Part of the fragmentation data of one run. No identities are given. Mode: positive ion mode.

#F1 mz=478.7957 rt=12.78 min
133.0852 [4%], 177.1113 [4%], 199.1272 [4%], 221.1388 [7%], 243.1551 [4%], 265.1666 [9%], 287.1789 [4%], 294.8506 [2%], 309.1886 [3%], 478.7942 [100%]

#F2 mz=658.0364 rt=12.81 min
177.1117 [3%], 558.6734 [2%], 638.0525 [2%], 638.3719 [3%], 638.7189 [2%], 651.0178 [2%], 653.8895 [2%], 655.2281 [2%], 655.7104 [2%], 658.0337 [100%]

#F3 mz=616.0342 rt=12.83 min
117.0896 [1%], 133.0891 [2%], 188.1017 [2%], 287.1616 [2%], 406.7705 [1%], 586.3641 [2%], 589.0021 [2%], 613.7322 [4%], 613.8481 [1%], 616.0342 [100%]

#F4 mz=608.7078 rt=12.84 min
89.0591 [2%], 102.0683 [2%], 124.0838 [2%], 133.0829 [2%], 134.0884 [1%], 353.2210 [2%], 376.2324 [2%], 463.2792 [1%], 485.7932 [3%], 608.7067 [100%]

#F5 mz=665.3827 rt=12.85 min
82.0381 [2%], 245.1363 [1%], 643.6976 [2%], 644.0190 [1%], 645.3795 [7%], 645.7098 [2%], 647.0964 [3%], 650.6779 [3%], 663.6957 [2%], 665.3808 [100%]

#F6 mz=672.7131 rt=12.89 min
625.7595 [3%], 650.3242 [3%], 653.0376 [4%], 653.0604 [4%], 665.7015 [2%], 669.3482 [3%], 669.6078 [3%], 670.5962 [2%], 670.9923 [3%], 672.7111 [100%]

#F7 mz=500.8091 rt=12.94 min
89.0599 [4%], 146.0947 [3%], 199.1275 [7%], 221.1390 [5%], 235.8228 [2%], 243.1553 [2%], 265.1668 [4%], 294.8495 [2%], 309.1928 [3%], 500.8100 [100%]

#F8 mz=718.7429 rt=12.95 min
67.0559 [2%], 89.0596 [1%], 101.0608 [1%], 111.0413 [1%], 115.0569 [1%], 125.0614 [2%], 133.0860 [1%], 175.1117 [1%], 704.0692 [2%], 718.7417 [100%]

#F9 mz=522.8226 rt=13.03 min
133.0871 [3%], 190.1265 [2%], 199.1240 [3%], 243.1531 [6%], 279.8407 [3%], 287.1731 [2%], 309.1942 [5%], 441.2702 [3%], 501.8170 [2%], 522.8239 [100%]

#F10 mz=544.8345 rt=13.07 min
89.0605 [4%], 133.0839 [2%], 155.0989 [2%], 243.1522 [2%], 279.8417 [2%], 287.1805 [5%], 323.8693 [2%], 397.2439 [3%], 529.3231 [2%], 544.8334 [100%]

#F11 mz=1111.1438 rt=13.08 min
814.0770 [1%], 1111.1421 [100%]

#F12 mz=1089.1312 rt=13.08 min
79.0550 [1%], 89.0616 [1%], 992.5832 [1%], 1089.1313 [100%]

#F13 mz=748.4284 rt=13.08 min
265.1630 [1%], 482.4664 [1%], 536.3700 [1%], 693.5031 [2%], 707.3987 [1%], 709.8702 [2%], 733.4119 [1%], 740.1722 [2%], 741.6836 [1%], 748.4285 [100%]

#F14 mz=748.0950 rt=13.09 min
232.1282 [1%], 298.1648 [1%], 299.1758 [1%], 624.6994 [1%], 662.1634 [1%], 663.9811 [1%], 742.0522 [2%], 744.9865 [2%], 746.5205 [1%], 748.0947 [100%]

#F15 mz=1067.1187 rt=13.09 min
251.1652 [1%], 924.0388 [3%], 924.1702 [1%], 1027.0436 [1%], 1064.1160 [1%], 1064.7798 [3%], 1065.4700 [3%], 1065.6141 [1%], 1067.1204 [100%]

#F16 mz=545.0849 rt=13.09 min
133.0835 [2%], 199.1270 [2%], 221.1347 [2%], 265.1643 [4%], 280.1775 [2%], 309.1941 [3%], 342.6935 [2%], 455.9466 [3%], 533.3212 [2%], 545.0841 [100%]

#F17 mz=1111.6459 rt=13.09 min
109.0620 [1%], 1111.6469 [100%]

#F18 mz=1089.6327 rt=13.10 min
1088.4730 [1%], 1088.6415 [3%], 1088.7566 [1%], 1089.1282 [100%], 1089.3989 [1%], 1089.6309 [61%], 1089.8383 [1%], 1089.9631 [2%], 1090.1306 [20%]

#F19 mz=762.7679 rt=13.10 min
614.3285 [1%], 661.8976 [1%], 739.9653 [2%], 747.0818 [2%], 756.7782 [2%], 759.7940 [2%], 760.1889 [2%], 760.4162 [2%], 761.1100 [1%], 762.7665 [100%]

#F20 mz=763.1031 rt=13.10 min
429.2637 [1%], 712.7725 [1%], 719.4894 [1%], 728.5870 [1%], 748.4058 [1%], 757.3849 [1%], 760.9738 [1%], 761.0689 [2%], 761.5052 [1%], 763.1021 [100%]

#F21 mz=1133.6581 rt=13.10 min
1130.5629 [1%], 1132.0020 [2%], 1133.6578 [100%]

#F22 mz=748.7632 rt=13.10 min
632.1867 [1%], 675.9915 [2%], 733.4052 [2%], 744.4905 [1%], 748.7621 [100%]

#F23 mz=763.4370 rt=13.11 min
716.4456 [1%], 723.4381 [2%], 741.7621 [1%], 748.7587 [1%], 755.0792 [2%], 756.0932 [1%], 760.4767 [1%], 760.7278 [2%], 761.0820 [2%], 763.4360 [100%]

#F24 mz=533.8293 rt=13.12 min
177.1117 [4%], 199.1295 [4%], 221.1405 [2%], 243.1571 [3%], 280.1729 [2%], 287.1776 [3%], 353.2218 [4%], 397.2396 [4%], 492.0835 [2%], 533.8292 [100%]

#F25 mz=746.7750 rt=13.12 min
113.0604 [2%], 192.1054 [2%], 314.8741 [2%], 695.7110 [1%], 735.6318 [2%], 738.7002 [2%], 739.7084 [1%], 743.0530 [2%], 744.4281 [2%], 746.7769 [100%]

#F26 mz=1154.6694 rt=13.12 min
52.9997 [1%], 983.0388 [2%], 1152.6663 [2%], 1152.9531 [1%], 1154.6674 [100%]

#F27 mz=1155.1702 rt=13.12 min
949.8401 [1%], 1022.4445 [1%], 1127.8475 [1%], 1147.1877 [1%], 1153.2778 [1%], 1155.1696 [100%]

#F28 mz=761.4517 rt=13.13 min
121.9917 [1%], 133.0858 [2%], 452.2575 [1%], 740.7761 [3%], 756.2712 [2%], 757.9700 [3%], 758.0930 [3%], 758.4276 [2%], 758.8467 [2%], 761.4488 [100%]

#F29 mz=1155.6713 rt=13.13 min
260.1206 [1%], 906.0200 [1%], 978.3727 [2%], 1042.5726 [1%], 1145.9471 [2%], 1148.3846 [1%], 1151.9070 [2%], 1154.0043 [3%], 1155.6709 [100%]

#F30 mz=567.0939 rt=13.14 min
89.0590 [2%], 188.1010 [2%], 221.1370 [3%], 243.1526 [2%], 287.1820 [2%], 309.1931 [2%], 353.2210 [2%], 367.9025 [2%], 426.9297 [2%], 567.0945 [100%]

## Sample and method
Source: Mus musculus
Instrument: 6545 Q-TOF LC/MS
Extract: chloroform-methanol-water (1:3:1)
Treatment: untreated control
Latitude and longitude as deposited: 40.00 N, 83.02 W
Health: healthy
Material: bronchoalveolar lavage fluid
Study: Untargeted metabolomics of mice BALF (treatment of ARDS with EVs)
